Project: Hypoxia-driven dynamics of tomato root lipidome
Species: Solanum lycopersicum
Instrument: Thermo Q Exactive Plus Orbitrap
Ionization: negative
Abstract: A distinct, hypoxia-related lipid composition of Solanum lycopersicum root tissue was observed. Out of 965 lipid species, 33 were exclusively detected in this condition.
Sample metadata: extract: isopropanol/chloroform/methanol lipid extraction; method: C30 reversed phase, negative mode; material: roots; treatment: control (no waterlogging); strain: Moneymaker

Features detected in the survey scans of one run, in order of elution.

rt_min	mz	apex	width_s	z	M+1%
15.84	112.9803	2.1e5	30	-	-
15.84	800.5456	7.8e4	14	1	50
15.84	112.9978	6.5e4	19	-	-
15.84	158.8922	5.4e4	62	-	-
15.87	115.9152	1.6e5	37	-	-
15.90	433.3688	9.3e4	29	1	36
15.90	193.9306	5.7e4	18	-	-
15.90	630.1288	5.5e4	50	-	-
15.92	145.0495	3.4e5	345	-	-
15.92	158.9677	1.4e5	37	-	-
15.92	989.6426	1.3e5	14	1	72
15.92	190.9205	7.2e4	46	-	-
15.92	157.9834	5.7e4	21	-	-
15.95	115.8795	1.3e5	43	-	-
15.95	158.9111	9.6e4	21	-	-
15.95	127.0388	8.8e4	38	-	-
15.97	812.5453	5.3e5	13	1	49
15.97	115.9228	1.5e5	29	-	-
15.97	583.1368	1.1e5	42	-	-
15.97	629.1271	8.8e4	37	-	-
15.97	116.9306	8.7e4	35	-	-
15.97	673.4804	7.3e4	22	-	-
15.97	144.9272	7.2e4	30	-	-
15.97	159.9818	6.3e4	21	-	-
16.00	142.9279	6.2e5	38	-	-
16.00	749.5342	3.5e5	13	1	45
16.00	157.9000	1.3e5	32	-	-
16.00	184.8890	1.0e5	45	-	-
16.00	214.9089	9.7e4	27	-	-
16.00	116.8867	9.1e4	18	-	-
16.00	598.1916	9.0e4	61	-	-
16.00	690.5086	8.7e4	11	-	-
16.00	304.8989	8.5e4	29	-	-
16.00	102.9364	5.7e4	30	-	-
16.00	146.9302	5.4e4	30	-	-
16.03	118.9254	3.8e5	51	1	12
16.03	160.9174	3.2e5	30	-	-
16.03	330.8571	1.3e5	27	-	-
16.03	242.9057	1.2e5	24	-	-
16.03	335.8562	1.2e5	27	-	-
16.03	144.9283	9.2e4	42	-	-
16.03	134.9265	9.1e4	26	-	-
16.03	158.9834	5.5e4	42	-	-
16.06	199.8505	5.3e5	26	-	-
16.06	213.9102	3.1e5	32	1	13
16.06	336.8558	2.1e5	29	1	17
16.06	198.8638	1.8e5	22	-	-
16.06	160.9345	1.2e5	32	-	-
16.08	130.9278	3.9e5	42	-	-
16.08	201.8585	3.0e5	26	-	-
16.08	256.9064	2.7e5	24	-	-
16.08	136.8905	2.1e5	24	-	-
16.08	334.8549	1.7e5	29	-	-
16.08	274.8960	1.5e5	26	-	-
16.08	144.8649	8.6e4	22	-	-
16.08	332.8554	7.8e4	29	-	-
16.08	202.8568	7.2e4	19	-	-
16.08	135.8936	7.0e4	27	-	-
16.08	228.8535	6.0e4	27	-	-
16.08	197.8560	5.7e4	32	-	-
16.08	132.9274	5.3e4	22	-	-
16.11	259.9007	6.1e5	26	1	6
16.11	303.8986	3.7e5	29	-	-
16.11	417.8760	1.8e5	26	1	42
16.11	115.9160	1.7e5	29	-	-
16.11	210.9159	1.7e5	32	-	-
16.11	260.8992	1.6e5	26	-	-
16.11	333.8561	1.6e5	27	-	-
16.11	146.9266	1.5e5	50	-	-
16.11	200.8509	1.4e5	24	-	-
16.11	119.9231	1.2e5	34	-	-
16.11	115.9406	1.0e5	34	-	-
16.11	144.9175	8.5e4	26	-	-
16.11	244.8486	7.4e4	18	-	-
16.11	878.6289	6.2e4	11	1	61
16.13	742.5398	4.3e5	16	1	44
16.13	102.9306	2.2e5	37	-	-
16.13	134.9206	2.1e5	76	-	-
16.13	115.9596	1.5e5	34	-	-
16.13	159.0391	1.2e5	37	-	-
16.13	116.9681	8.9e4	27	-	-
16.13	144.9788	7.3e4	30	-	-
16.16	332.8268	7.6e4	32	-	-
16.16	158.8922	5.8e4	32	-	-
16.19	792.5769	3.5e5	11	1	47
16.19	754.5400	2.0e5	13	1	43
16.21	113.9876	5.9e5	11	-	-
16.21	112.9800	2.1e5	14	-	-
16.21	112.9977	7.6e4	73	-	-
16.21	775.5495	6.2e4	16	1	59
16.24	112.9803	2.0e5	22	-	-
16.24	951.6260	9.0e4	13	1	51
16.24	206.9722	8.6e4	81	-	-
16.30	146.9224	3.3e5	54	-	-
16.30	870.6235	1.8e5	17	-	-
16.30	239.0596	1.3e5	9	-	-
16.30	815.5651	1.1e5	11	1	22
16.30	248.9604	7.8e4	51	-	-
16.30	165.0400	7.4e4	13	-	-
16.32	856.6080	2.6e5	16	1	58
